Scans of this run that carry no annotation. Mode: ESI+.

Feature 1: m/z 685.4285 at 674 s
Peak m/z|RelativeIntensity
685.4513|1000

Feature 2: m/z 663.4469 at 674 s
Peak m/z|RelativeIntensity
123.0437|44
135.0054|37
226.9551|37
315.1963|36
383.1492|32
384.1595|38
439.2127|236
440.2104|46
495.2769|1000
496.2812|187
497.2882|85
551.3411|529
552.3430|273
553.3488|99
607.3964|303
608.4102|114
609.4091|40

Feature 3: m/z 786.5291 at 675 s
Peak m/z|RelativeIntensity
122.0992|220
123.0428|47
124.0895|1000
125.0918|64
226.9579|48
495.2818|76
551.3403|174
552.3442|80
584.2009|46
590.4615|44
607.3972|311
608.4051|92
609.4331|61
663.4700|267
664.4729|178
665.4864|74
744.9692|50

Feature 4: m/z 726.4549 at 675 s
Peak m/z|RelativeIntensity
685.4522|1000
686.4562|449
687.4586|111

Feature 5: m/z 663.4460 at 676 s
Peak m/z|RelativeIntensity
80.9486|23
123.0825|26
177.0947|23
191.0295|23
226.9595|29
251.0931|26
307.1323|23
383.1491|43
439.2142|251
440.2174|65
495.2777|1000
496.2817|250
497.2871|52
518.4509|28
551.3433|528
552.3469|357
553.3526|52
607.4026|395
608.4083|144

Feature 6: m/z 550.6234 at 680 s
Peak m/z|RelativeIntensity
132.9882|500
221.1213|507
225.0504|1000
251.1229|428
267.1306|645
293.1371|493
294.0670|478
369.1436|420
419.2134|667
423.2388|573

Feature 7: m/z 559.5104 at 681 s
Peak m/z|RelativeIntensity
80.9467|1000
82.9490|291
90.9783|653
120.0122|357
198.8709|459
216.9194|316
267.2875|306
379.2026|332
520.2886|296

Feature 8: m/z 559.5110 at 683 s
Peak m/z|RelativeIntensity
90.9785|800
158.9682|1000
206.8429|562
226.9589|571
285.1205|600

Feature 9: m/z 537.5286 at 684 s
Peak m/z|RelativeIntensity
80.9504|81
90.9762|47
123.0450|54
179.1076|43
217.0860|44
231.0657|50
235.1371|50
281.3020|144
282.2870|1000
283.2907|217
284.2934|52
291.1222|39
299.3151|193
300.3182|101
350.1779|43
535.3788|50

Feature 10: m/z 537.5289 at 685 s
Peak m/z|RelativeIntensity
80.9494|56
148.9827|55
158.9719|52
177.0904|45
200.9525|42
253.2729|42
281.3026|155
282.2863|1000
283.2867|201
297.0961|48
299.3156|273
335.1938|40

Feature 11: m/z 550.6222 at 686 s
Peak m/z|RelativeIntensity
80.9483|739
107.9674|412
132.9921|388
158.9655|461
175.0387|600
184.8919|455
191.0724|424
226.9600|1000
259.1299|400
311.1555|400
345.2904|358
355.0760|467
503.0848|352

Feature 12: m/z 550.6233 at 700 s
Peak m/z|RelativeIntensity
91.0607|667
107.9698|1000
135.0073|885
137.0591|782
158.9701|759
210.0963|678
213.1933|701
267.1263|839
299.0684|667
323.1514|736
355.0902|770
381.1970|782
547.3539|724

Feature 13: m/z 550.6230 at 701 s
Peak m/z|RelativeIntensity
76.9987|902
90.9778|1000
123.0452|634
132.9933|652
163.0818|545
179.0722|607
179.1037|509
191.0346|732
195.0721|545
216.9340|679
237.1168|545

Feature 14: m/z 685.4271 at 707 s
Peak m/z|RelativeIntensity
80.9509|489
90.9820|555
123.0430|701
158.9680|423
216.9275|555
226.9564|1000
279.1583|665
479.2016|445
519.2659|570
683.6505|781

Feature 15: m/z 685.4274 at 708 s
Peak m/z|RelativeIntensity
132.9907|294
216.9306|1000
218.9263|418
226.9572|500
268.9698|229
279.1887|232
309.1702|219
355.1842|186
437.2040|245
683.6736|186

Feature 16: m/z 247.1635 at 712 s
Peak m/z|RelativeIntensity
66.0362|83
83.0608|140
107.0609|143
124.0899|1000
148.0907|244

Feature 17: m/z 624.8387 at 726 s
Peak m/z|RelativeIntensity
90.9758|33
158.9651|35
216.9302|120
226.9574|189
331.9599|32
393.9901|26
413.9900|26
415.9888|33
455.9994|30
476.0017|21
478.0024|53
540.0248|80
558.0287|56
622.0467|1000
623.0464|147

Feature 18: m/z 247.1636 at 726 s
Peak m/z|RelativeIntensity
83.0629|91
107.0626|120
124.0904|1000
125.0941|46
148.0911|159
149.0986|21
165.1187|42

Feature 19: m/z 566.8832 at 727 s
Peak m/z|RelativeIntensity
90.9792|287
158.9683|618
159.9693|52
161.0257|36
184.8936|32
193.0896|38
226.9579|1000
227.9617|89

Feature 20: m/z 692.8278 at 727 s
Peak m/z|RelativeIntensity
90.9810|81
107.9669|47
158.9698|188
200.9614|53
216.9280|393
218.9266|92
226.9590|1000
227.9634|58
352.9054|144
420.9048|88
422.9002|98
430.9242|38
559.2328|37
645.3864|41
648.3968|49

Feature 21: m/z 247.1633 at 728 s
Peak m/z|RelativeIntensity
66.0365|47
83.0626|65
107.0626|110
124.0903|1000
125.0937|59
148.0913|201
149.0936|22
165.1169|43

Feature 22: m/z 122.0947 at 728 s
Peak m/z|RelativeIntensity
62.9293|24
65.0407|31
66.0480|33
77.0400|235
78.0434|67
79.0557|264
80.0532|128
83.0661|27
92.0534|72
93.0546|34
94.0674|33
95.0516|98
104.0536|43
105.0474|64
106.0681|1000
107.0748|347
108.0782|39
120.0836|357

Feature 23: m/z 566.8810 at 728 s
Peak m/z|RelativeIntensity
90.9786|273
158.9685|450
159.9711|25
226.9581|1000
227.9608|57
362.9391|50

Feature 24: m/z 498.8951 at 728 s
Peak m/z|RelativeIntensity
90.9792|763
158.9685|1000
159.9711|65
184.8976|79
226.9583|749
362.9396|37
495.5820|36

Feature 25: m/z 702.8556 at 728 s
Peak m/z|RelativeIntensity
90.9799|61
158.9685|124
226.9588|1000
227.9615|44
294.9468|64
362.9379|231
430.9308|94

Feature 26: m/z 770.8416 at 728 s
Peak m/z|RelativeIntensity
90.9793|55
158.9698|113
226.9588|1000
227.9600|33
294.9472|89
362.9376|387
430.9268|281
498.9181|28

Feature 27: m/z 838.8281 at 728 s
Peak m/z|RelativeIntensity
90.9797|32
158.9687|97
226.9592|1000
227.9601|40
294.9476|162
362.9378|747
363.9415|40
430.9262|954
431.9332|78
498.9171|177
566.9059|177
634.9010|78
702.8788|77

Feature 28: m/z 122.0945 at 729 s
Peak m/z|RelativeIntensity
65.0401|25
77.0401|221
78.0357|33
79.0565|360
80.0560|46
81.0737|23
89.0407|27
91.0438|26
92.0502|70
93.0595|37
95.0522|50
104.0518|56
105.0484|111
106.0683|1000
107.0749|352
108.0806|36
120.0837|408

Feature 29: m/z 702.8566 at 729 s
Peak m/z|RelativeIntensity
226.9582|604
362.9359|129
660.5896|209
660.7879|389
660.9887|276
661.1890|154
678.2009|285
678.4011|565
678.6003|511
678.8033|257
679.0038|166
679.3993|129
687.0048|539
687.2060|1000
687.4078|972
687.6069|673
687.8072|366
688.0084|142
688.1597|190
699.1641|259
699.4153|226
699.6654|156

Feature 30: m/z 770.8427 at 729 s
Peak m/z|RelativeIntensity
158.9691|94
166.0951|88
226.9585|1000
362.9376|538
430.9239|279
713.6242|121
713.8234|108
714.0269|114
731.4359|109
731.8340|141
739.8364|109
740.0464|121
740.2384|116
740.4385|89
753.9521|109
754.2028|97
754.4471|167
757.4487|105
757.6520|232
757.8444|131
766.8600|100
767.0566|98

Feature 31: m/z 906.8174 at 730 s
Peak m/z|RelativeIntensity
89.0621|73
90.9776|103
144.0834|52
158.9679|96
166.0968|57
177.1178|69
226.9587|984
227.9643|87
235.7991|44
280.1582|51
294.9468|152
362.9375|911
363.9398|49
430.9263|1000
431.9336|94
498.9133|510
499.9159|51
566.9089|445
567.9122|52
634.8978|199
702.8809|127
770.8729|58

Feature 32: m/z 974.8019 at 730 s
Peak m/z|RelativeIntensity
101.0725|65
133.0906|74
144.0802|148
158.9693|102
166.0942|101
210.1222|68
226.9577|586
254.1445|60
294.9517|69
362.9369|414
363.9391|47
430.9270|1000
431.9286|142
432.8575|50
498.9164|315
566.9058|559
567.9050|112
634.8365|50
634.8932|263
702.8817|229
770.8597|121
906.8574|107

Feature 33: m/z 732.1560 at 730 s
Peak m/z|RelativeIntensity
89.0620|271
133.0900|351
188.1089|236
226.9587|234
678.4030|268
678.6014|341
687.4099|329
687.6061|495
696.0071|478
696.2094|487
704.6177|578
704.8165|603
705.0173|1000
705.2192|704
705.4161|395
716.8162|238
717.0220|236
722.2286|596
722.4270|758
722.6289|617
722.8286|615
723.0307|315

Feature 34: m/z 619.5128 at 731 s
Peak m/z|RelativeIntensity
89.0600|291
133.0878|341
144.0788|394
166.0919|435
177.1143|330
188.1051|403
210.1199|263
232.1336|263
254.1477|287
598.3446|282
605.6743|226
605.8434|686
606.0126|700
606.1793|567
607.9471|342
608.1469|336
608.3465|226
616.5550|565
616.7516|808
616.9527|1000
617.1537|549
617.3541|275

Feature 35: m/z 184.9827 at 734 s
Peak m/z|RelativeIntensity
55.9343|99
56.9411|68
57.9346|191
71.9280|56
72.9373|154
84.9438|81
84.9592|233
90.9471|49
97.9677|177
98.9604|225
100.9434|46
102.9697|53
105.9365|54
113.9624|114
114.9566|74
115.9635|68
116.9714|1000
118.9666|151
126.9676|307
128.9625|123
148.9608|120
150.9547|71

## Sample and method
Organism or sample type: Homo sapiens
Instrument: maXis
Preparation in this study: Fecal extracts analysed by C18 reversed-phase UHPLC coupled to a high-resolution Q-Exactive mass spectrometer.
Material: feces
Clinical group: Crohn's disease
Dataset: IBD Severity Part 2 Human Samples
Accession: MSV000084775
